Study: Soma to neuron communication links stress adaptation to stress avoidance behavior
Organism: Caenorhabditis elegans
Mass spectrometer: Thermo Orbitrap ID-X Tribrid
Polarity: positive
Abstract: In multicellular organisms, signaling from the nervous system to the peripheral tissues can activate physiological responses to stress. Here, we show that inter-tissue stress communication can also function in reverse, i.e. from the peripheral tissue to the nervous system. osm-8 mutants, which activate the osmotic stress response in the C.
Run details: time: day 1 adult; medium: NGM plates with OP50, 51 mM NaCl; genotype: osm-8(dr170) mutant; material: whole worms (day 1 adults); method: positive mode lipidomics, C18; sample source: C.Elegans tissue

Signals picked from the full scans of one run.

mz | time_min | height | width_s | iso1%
858.527 | 4.70 | 1.1e5 | 17 | -
730.501 | 4.70 | 1.0e5 | 6 | -
504.353 | 4.73 | 1.1e5 | 109 | -
360.274 | 4.73 | 1.0e5 | 29 | -
456.404 | 4.73 | 9.8e4 | 9 | -
322.222 | 4.73 | 9.2e4 | 26 | -
634.407 | 4.75 | 2.4e5 | 8 | 64
526.446 | 4.75 | 1.7e5 | 6 | -
299.149 | 4.75 | 1.3e5 | 372 | -
414.285 | 4.75 | 9.8e4 | 8 | -
460.269 | 4.75 | 9.4e4 | 150 | -
718.501 | 4.75 | 9.1e4 | 6 | -
818.532 | 4.78 | 3.8e5 | 12 | 44
1009.649 | 4.78 | 3.3e5 | 18 | -
673.436 | 4.78 | 2.1e5 | 6 | -
756.517 | 4.78 | 1.7e5 | 30 | -
815.173 | 4.78 | 1.4e5 | 15 | -
440.446 | 4.78 | 1.2e5 | 49 | -
616.050 | 4.80 | 6.6e5 | 8 | 106
457.287 | 4.80 | 3.1e5 | 6 | -
780.517 | 4.80 | 2.9e5 | 11 | 68
844.570 | 4.80 | 1.2e5 | 33 | -
262.165 | 4.80 | 1.1e5 | 228 | -
822.564 | 4.80 | 1.0e5 | 23 | -
806.554 | 4.80 | 8.7e4 | 9 | -
816.575 | 4.83 | 5.8e5 | 24 | -
677.434 | 4.83 | 2.8e5 | 8 | -
441.209 | 4.83 | 2.4e5 | 15 | -
466.264 | 4.83 | 2.1e5 | 263 | -
311.146 | 4.83 | 1.9e5 | 76 | -
1137.182 | 4.83 | 1.9e5 | 6 | 111
1352.860 | 4.83 | 1.8e5 | 9 | -
781.835 | 4.83 | 1.3e5 | 15 | -
420.223 | 4.83 | 1.3e5 | 217 | -
313.163 | 4.83 | 1.3e5 | 178 | -
302.160 | 4.83 | 1.2e5 | 445 | -
1172.249 | 4.83 | 1.2e5 | 17 | -
441.246 | 4.83 | 1.1e5 | 53 | -
840.517 | 4.83 | 1.0e5 | 9 | -
351.178 | 4.83 | 1.0e5 | 103 | -
